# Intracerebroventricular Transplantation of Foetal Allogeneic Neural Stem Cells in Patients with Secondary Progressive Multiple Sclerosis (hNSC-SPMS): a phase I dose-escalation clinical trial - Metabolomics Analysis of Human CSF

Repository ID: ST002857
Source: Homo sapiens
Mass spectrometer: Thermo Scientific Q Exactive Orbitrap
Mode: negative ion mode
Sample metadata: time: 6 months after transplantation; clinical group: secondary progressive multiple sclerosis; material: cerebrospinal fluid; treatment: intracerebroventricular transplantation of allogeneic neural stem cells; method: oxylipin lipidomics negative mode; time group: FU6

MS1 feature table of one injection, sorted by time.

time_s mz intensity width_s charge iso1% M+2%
264 128.0341 6.1e4 4 - - -
264 157.0974 5.9e4 9 - - -
264 152.9671 1.8e5 2 - - -
264 193.0352 1.4e5 2 - - -
264 179.0191 1.3e5 3 - - -
264 487.0218 1.1e5 4 - - -
264 213.0249 9.4e4 3 - - -
264 165.8179 8.9e4 3 - - -
264 532.0200 7.0e4 5 - - -
264 145.0858 5.6e4 5 - - -
264 143.0452 4.9e4 46 - - -
264 291.1600 5.7e4 4 - - -
264 136.0467 5.1e4 4 - - -
265 632.0361 1.8e5 4 - - -
265 185.1176 7.1e4 5 - - -
265 233.0156 5.7e4 2 - - -
265 221.1543 2.8e5 3 - - -
265 178.0977 5.4e4 5 - - -
265 131.0337 5.0e4 6 - - -
265 583.1394 4.8e4 2 - - -
266 327.2541 3.2e5 3 1 26 -
266 250.1448 1.2e5 2 - - -
266 146.9224 4.5e4 2 - - -
266 153.1023 4.4e4 1 - - -
266 134.8936 3.1e4 2 - - -
266 162.8928 4.5e4 2 - - -
266 156.9801 4.2e4 24 - - -
266 411.1579 4.1e4 2 - - -
266 156.8940 4.0e4 2 - - -
266 447.0818 4.0e4 2 - - -
266 112.0390 3.7e4 2 - - -
266 114.9327 3.2e4 3 - - -
266 411.0192 3.0e4 1 - - -
266 249.9781 2.7e4 2 - - -
266 379.1559 2.6e5 4 1 16 -
266 635.0369 1.3e5 2 1 45 53
266 420.3048 1.3e5 2 - - -
266 497.0929 5.2e4 2 - - -
266 101.9324 4.6e4 8 - - -
266 149.0709 4.3e4 2 - - -
266 499.0902 3.7e4 2 - - -
266 289.9369 3.5e4 1 - - -
266 164.0822 3.4e4 2 - - -
266 125.0344 3.2e4 2 - - -
266 551.1480 2.3e4 1 - - -
267 645.0662 2.3e5 3 1 44 48
267 409.2724 5.1e4 1 - - -
267 159.8928 3.7e4 2 - - -
267 169.0970 2.7e4 2 - - -
267 248.9604 5.4e4 2 - - -
267 173.1174 4.6e4 23 - - -
267 506.0511 3.3e4 2 - - -
267 659.0274 5.2e4 2 - - -
267 183.0110 3.5e4 5 - - -
268 388.2706 2.6e5 4 - - -
268 353.2012 2.2e5 2 1 27 -
268 208.9752 2.2e5 2 - - -
268 507.1394 1.3e5 3 - - -
268 369.1270 4.7e4 3 - - -
268 255.1966 4.7e4 23 - - -
268 388.2838 3.3e5 2 1 25 -
268 477.0930 2.7e5 3 1 35 -
268 465.0922 2.2e5 2 1 47 -
268 761.1506 2.1e5 2 1 60 45
268 346.0310 2.0e5 3 - - -
268 465.0551 1.6e5 2 - - -
268 434.1442 1.5e5 2 - - -
268 274.9718 1.5e5 2 - - -
268 347.0279 1.4e5 2 - - -
268 527.0204 1.3e5 2 - - -
268 389.2805 1.2e5 3 - - -
268 434.1288 1.2e5 3 - - -
268 717.1052 1.2e5 2 - - -
268 433.0130 1.2e5 3 - - -
268 488.1080 1.1e5 3 1 49 -
268 363.0423 1.1e5 2 - - -
268 302.0229 7.9e4 2 - - -
268 507.1035 7.9e4 3 - - -
268 504.0706 6.9e4 3 - - -
268 489.0006 5.4e4 3 - - -
268 505.1248 5.0e4 2 - - -
268 128.9583 4.8e4 3 - - -
268 229.1444 4.1e4 4 - - -
268 216.1238 4.0e4 22 - - -
268 127.0864 3.6e4 5 - - -
268 154.9952 3.6e4 4 - - -
268 452.0724 3.2e5 3 1 22 -
268 232.9244 3.1e5 2 - - -
268 689.1109 2.3e5 2 1 52 39
268 539.0942 2.2e5 2 1 33 -
268 701.2528 2.1e5 2 1 55 25
268 226.9864 2.0e5 3 - - -
268 350.9706 1.9e5 2 - - -
268 347.0115 1.9e5 2 - - -
268 301.0058 1.6e5 3 - - -
268 180.9723 1.6e5 4 - - -
268 501.0513 1.2e5 3 - - -
268 305.9637 1.2e5 2 - - -
268 457.0512 1.2e5 3 1 41 -
268 634.0152 1.1e5 2 - - -
268 287.0443 1.1e5 2 - - -
268 417.0709 1.1e5 2 - - -
268 583.4329 1.1e5 5 1 48 -
268 487.0536 1.0e5 2 - - -
268 526.0410 9.7e4 3 - - -
268 302.9853 9.5e4 3 - - -
268 473.0292 9.2e4 2 - - -
268 491.0897 8.1e4 2 - - -
268 244.9972 7.9e4 2 - - -
268 667.0473 7.6e4 2 - - -
268 528.0205 7.6e4 2 - - -
268 505.0515 7.3e4 8 - - -
268 469.0436 6.7e4 2 - - -
268 641.1081 6.6e4 2 - - -
268 519.1405 6.4e4 3 - - -
268 146.9820 6.4e4 24 - - -
268 569.0670 6.3e4 3 - - -
268 503.0489 5.7e4 3 - - -
268 266.9630 5.4e4 2 - - -
268 390.2640 5.2e4 3 - - -
268 558.9891 5.1e4 3 - - -
268 505.0676 5.1e4 3 - - -
268 530.0039 4.9e4 5 - - -
268 653.0881 4.9e4 2 - - -
268 166.0864 4.6e4 22 - - -
268 102.7794 4.4e4 2 - - -
268 215.1284 4.2e4 4 - - -
268 117.0180 3.3e4 9 - - -
268 230.9452 3.2e4 3 - - -
269 525.0395 1.3e5 2 - - -
269 306.9613 9.0e4 2 - - -
269 102.9554 8.3e4 3 - - -
269 443.0123 8.0e4 4 - - -
269 483.0594 7.3e4 3 - - -
269 565.0181 5.8e4 2 - - -
269 137.0709 5.7e4 23 - - -
269 474.0936 5.6e4 2 - - -
269 227.9859 4.6e4 1 - - -
269 154.9463 3.3e4 4 - - -
269 503.0693 1.6e5 4 - - -
269 171.0266 7.1e4 23 - - -
269 432.0334 5.6e4 2 - - -
269 151.0502 4.5e4 23 - - -
269 114.9328 3.6e4 13 - - -
270 523.0618 1.7e5 2 1 32 -
270 397.2259 1.0e5 2 - - -
270 240.0638 6.6e4 15 - - -
270 441.2516 6.3e4 2 - - -
270 489.2137 4.8e4 2 - - -
270 570.0678 3.4e4 2 - - -
270 731.1773 3.3e4 12 - - -
270 185.0813 2.3e4 19 - - -
270 161.0447 2.0e4 5 - - -
270 451.0229 7.6e4 2 1 40 -
270 313.2386 6.0e4 3 - - -
270 369.1272 3.8e4 4 - - -
271 447.0644 3.0e5 5 1 32 -
271 409.2727 7.2e4 2 - - -
271 729.4801 4.0e4 2 - - -
271 141.0659 3.3e4 19 - - -
271 479.0185 2.8e4 2 - - -
271 223.3761 2.5e4 6 - - -
271 317.0725 2.1e4 9 - - -
271 283.2282 2.0e4 17 - - -
271 423.0441 4.7e4 2 - - -
271 463.0774 4.3e4 3 - - -
271 372.0659 3.6e4 6 - - -
271 125.0344 2.9e4 18 - - -
271 171.0192 2.7e4 19 - - -
271 256.2363 2.5e4 18 - - -
271 241.1193 2.1e4 18 - - -
271 333.1377 2.1e4 4 - - -
271 411.0198 5.2e4 4 - - -
271 313.0431 3.8e4 5 - - -
271 144.0656 3.2e4 6 - - -
271 410.0214 2.9e4 3 - - -
271 229.1442 2.3e4 18 - - -
272 511.2339 6.8e4 20 - - -
272 291.2003 6.5e4 6 - - -
272 449.0613 6.4e4 3 - - -
272 446.0854 3.6e4 18 - - -
272 153.1024 2.9e4 19 - - -
272 437.1885 2.4e4 3 - - -
272 124.0504 2.1e4 7 - - -
272 119.0603 2.0e4 6 - - -
272 345.1322 5.0e4 3 - - -
272 159.8930 3.8e4 18 - - -
272 163.0868 2.1e4 18 - - -
273 463.2341 6.0e4 19 - - -
273 327.0943 3.5e4 3 - - -
273 341.2698 5.8e4 3 1 24 -
273 303.9890 3.2e4 18 - - -
273 789.4233 2.1e4 3 1 76 -
273 525.0406 4.1e4 3 1 40 30
273 160.8918 4.1e4 19 - - -
273 499.0722 3.2e4 3 - - -
273 229.1807 2.4e4 4 - - -
273 134.8935 2.1e4 9 - - -
273 130.9825 2.1e4 16 - - -
273 242.9434 2.0e4 18 - - -
